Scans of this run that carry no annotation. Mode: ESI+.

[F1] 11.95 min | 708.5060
137.0741 [5]
173.0387 [5]
173.0999 [9]
175.0650 [6]
179.1217 [5]
250.1447 [6]
251.1481 [7]
309.1563 [9]
334.2993 [5]
339.2345 [6]
343.2059 [5]
391.3716 [5]
431.3774 [5]
439.2288 [6]
439.2540 [10]
453.2509 [5]
495.3321 [34]
495.3913 [5]
496.2871 [6]
496.3222 [24]
551.3852 [70]
552.3864 [24]
553.3932 [9]
607.4550 [100]
608.4441 [25]
609.4601 [11]
640.5562 [9]
663.4597 [5]
663.5161 [42]
664.5267 [32]
665.5356 [10]

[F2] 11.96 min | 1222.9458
556.5121 [5]
557.3517 [4]
558.3671 [6]
560.5576 [100]
561.3785 [4]
561.5628 [21]
562.5637 [5]
685.5027 [94]
686.3839 [4]
686.5128 [40]
687.5149 [11]
704.5248 [4]

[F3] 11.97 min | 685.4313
685.5154 [100]

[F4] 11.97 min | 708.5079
175.0536 [5]
293.1669 [4]
349.2684 [3]
439.2589 [11]
495.3231 [47]
496.3267 [21]
497.3146 [4]
551.3939 [69]
552.4004 [23]
553.4061 [4]
607.4619 [100]
608.4699 [25]
609.4622 [6]
663.5324 [63]
664.5344 [30]
665.5225 [8]

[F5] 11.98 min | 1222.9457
197.1058 [5]
369.2260 [5]
556.3451 [4]
557.3444 [7]
559.3300 [5]
560.5666 [100]
561.5684 [42]
562.5747 [7]
685.5170 [90]
686.5220 [27]
687.5286 [6]

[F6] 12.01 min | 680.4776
149.0231 [4]
181.1115 [3]
221.1456 [3]
293.2120 [3]
383.1964 [4]
409.0963 [3]
439.2695 [23]
495.2690 [3]
495.3392 [98]
496.3465 [28]
551.3150 [7]
551.4101 [100]
552.4094 [28]
553.4092 [7]
554.4276 [4]
607.3820 [3]
607.4836 [60]
608.4847 [29]
609.4877 [7]
613.5679 [4]
617.4874 [3]
663.5521 [37]
664.5590 [22]
665.5042 [4]
665.5513 [5]

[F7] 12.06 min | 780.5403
118.1103 [5]
122.1212 [9]
124.1118 [9]
147.0080 [19]
158.9929 [10]
175.0669 [19]
176.0982 [6]
184.1061 [100]
185.1097 [8]
195.1362 [3]
197.1120 [4]
226.9889 [15]
237.1514 [4]
239.1508 [4]
243.0608 [9]
251.1677 [6]
253.1508 [4]
295.1977 [4]
437.2843 [4]
495.3508 [4]
551.4231 [6]
560.5979 [29]
561.5977 [9]
576.5930 [5]
597.5883 [12]
598.5955 [6]
607.4893 [8]
628.6896 [5]
639.6002 [13]
640.6007 [7]
663.5652 [18]
664.5729 [10]
665.5764 [4]
721.5958 [11]
722.5988 [4]
777.7020 [4]

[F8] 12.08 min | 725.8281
685.5576 [100]
686.5612 [48]
687.5674 [11]

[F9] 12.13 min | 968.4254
162.0836 [6]
181.1262 [6]
227.0017 [100]
228.0044 [6]
229.0136 [6]
231.0322 [6]
285.1622 [5]
296.0651 [6]
297.0574 [8]
297.1030 [5]
307.2234 [17]
307.2552 [12]
307.2982 [9]
309.1761 [6]
311.2126 [10]
321.0062 [5]
361.1960 [6]
363.0068 [19]
407.2976 [5]
430.9899 [7]
455.3420 [5]
518.2883 [7]
621.6240 [6]
700.0936 [5]
729.5281 [6]
901.9149 [6]

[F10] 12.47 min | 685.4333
99.0829 [6]
135.0534 [8]
149.1187 [6]
163.1386 [7]
178.1859 [7]
179.1427 [7]
181.1492 [10]
193.1546 [5]
195.1742 [5]
224.1912 [6]
269.2369 [5]
295.2600 [9]
307.2743 [8]
311.3053 [8]
321.2962 [11]
325.3339 [7]
336.3267 [8]
356.2055 [5]
413.2934 [6]
425.3447 [7]
427.3830 [5]
429.3889 [6]
496.8899 [5]
547.4648 [5]
549.5047 [5]
615.7325 [100]
616.7427 [36]
617.7278 [23]

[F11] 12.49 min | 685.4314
91.0023 [7]
94.0866 [6]
123.0874 [14]
123.1275 [6]
133.0379 [12]
161.1581 [7]
162.1120 [6]
194.1934 [7]
205.1888 [6]
209.1569 [7]
221.1955 [6]
227.0297 [7]
235.1678 [6]
253.1921 [6]
267.2222 [10]
277.2434 [7]
296.2688 [7]
301.3178 [8]
321.2600 [6]
325.2722 [7]
357.3011 [7]
412.3795 [9]
422.4112 [6]
481.4378 [16]
615.7244 [100]
616.7286 [45]
617.7405 [13]
683.5523 [8]
683.6960 [10]
683.8810 [7]

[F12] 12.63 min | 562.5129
121.1403 [25]
139.1048 [24]
145.0618 [21]
163.1244 [28]
176.1134 [25]
179.1205 [38]
193.1459 [21]
205.2166 [27]
210.1084 [26]
219.1671 [21]
242.9783 [29]
259.1257 [22]
287.2133 [21]
363.3552 [24]
559.5297 [25]
559.6708 [57]
560.6099 [23]
560.6656 [100]

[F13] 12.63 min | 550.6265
163.1149 [73]
165.1370 [60]
189.0724 [92]
194.1404 [100]
197.1360 [62]
222.1862 [85]
249.1736 [70]
251.2006 [83]
259.2191 [95]
269.2175 [93]
277.1884 [68]
281.1156 [58]
295.2431 [92]
308.2421 [68]
319.3115 [70]
331.1747 [66]
335.2380 [73]
364.2850 [59]
375.3201 [64]
377.3436 [60]
451.3504 [61]
481.3433 [87]
489.5675 [100]

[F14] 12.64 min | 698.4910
105.0291 [7]
135.0434 [7]
139.1259 [6]
178.1086 [6]
179.1229 [6]
237.1696 [6]
267.0001 [6]
296.2361 [6]
428.2935 [6]
467.7526 [6]
506.4170 [6]
553.5563 [7]
562.6841 [100]
563.6909 [17]
564.6952 [6]

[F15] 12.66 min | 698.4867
123.0850 [11]
135.0423 [7]
137.0918 [5]
157.0301 [5]
197.1387 [5]
197.1768 [5]
207.1616 [5]
223.1647 [5]
237.1727 [13]
253.1676 [6]
261.1748 [5]
265.2063 [6]
271.1910 [5]
277.2562 [6]
279.1505 [5]
293.0796 [5]
311.2383 [5]
321.2108 [5]
322.2458 [5]
323.2377 [6]
339.2350 [5]
382.3032 [7]
384.3212 [6]
391.3415 [4]
399.2581 [5]
453.3701 [5]
560.6722 [6]
562.6000 [7]
562.6645 [100]
563.6766 [35]
564.6854 [7]

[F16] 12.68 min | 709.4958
95.1170 [6]
138.0672 [6]
193.0941 [7]
193.1265 [8]
225.1622 [5]
237.1745 [11]
239.1581 [6]
252.1971 [8]
253.1487 [5]
253.2040 [7]
265.2037 [7]
268.1994 [6]
325.1065 [6]
369.2907 [6]
377.3538 [6]
495.4014 [6]
496.4013 [8]
552.4731 [7]
574.6630 [13]
604.6683 [5]
607.4818 [5]
607.5450 [9]
641.6735 [100]
642.6755 [43]
643.7025 [11]
663.6443 [8]

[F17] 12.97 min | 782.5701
122.1099 [5]
137.0721 [6]
146.9969 [33]
158.9830 [7]
163.0195 [8]
175.0560 [5]
176.0841 [6]
184.0894 [100]
185.0963 [18]
210.1018 [6]
219.0586 [5]
226.9721 [8]
246.0148 [5]
253.0727 [5]
255.0718 [6]
283.1531 [5]
296.1858 [6]
307.2129 [5]
334.2358 [5]
337.0079 [5]
363.1892 [5]
381.2122 [7]
425.2597 [5]
439.2599 [6]
458.2076 [6]
466.9005 [5]
534.5207 [5]
575.5625 [6]
598.5364 [6]
599.5461 [5]
721.5442 [17]
780.6141 [8]

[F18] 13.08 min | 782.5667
123.0476 [5]
146.9883 [16]
184.0759 [100]
185.0794 [11]
232.9104 [3]
597.4833 [4]
598.4906 [3]
721.4930 [5]
780.5698 [3]

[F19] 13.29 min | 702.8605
158.9654 [8]
184.0749 [11]
226.9510 [100]
227.9540 [5]
294.9429 [3]
362.9255 [13]

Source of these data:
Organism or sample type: Mus musculus
Instrument: maXis 4G
Preparation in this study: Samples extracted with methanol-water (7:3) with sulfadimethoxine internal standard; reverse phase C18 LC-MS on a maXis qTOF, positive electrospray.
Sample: material: colon; treatment: PLT bile acid gavage; extract: methanol-water (7:3)
Dataset: Bile acids gavage experiment
Repository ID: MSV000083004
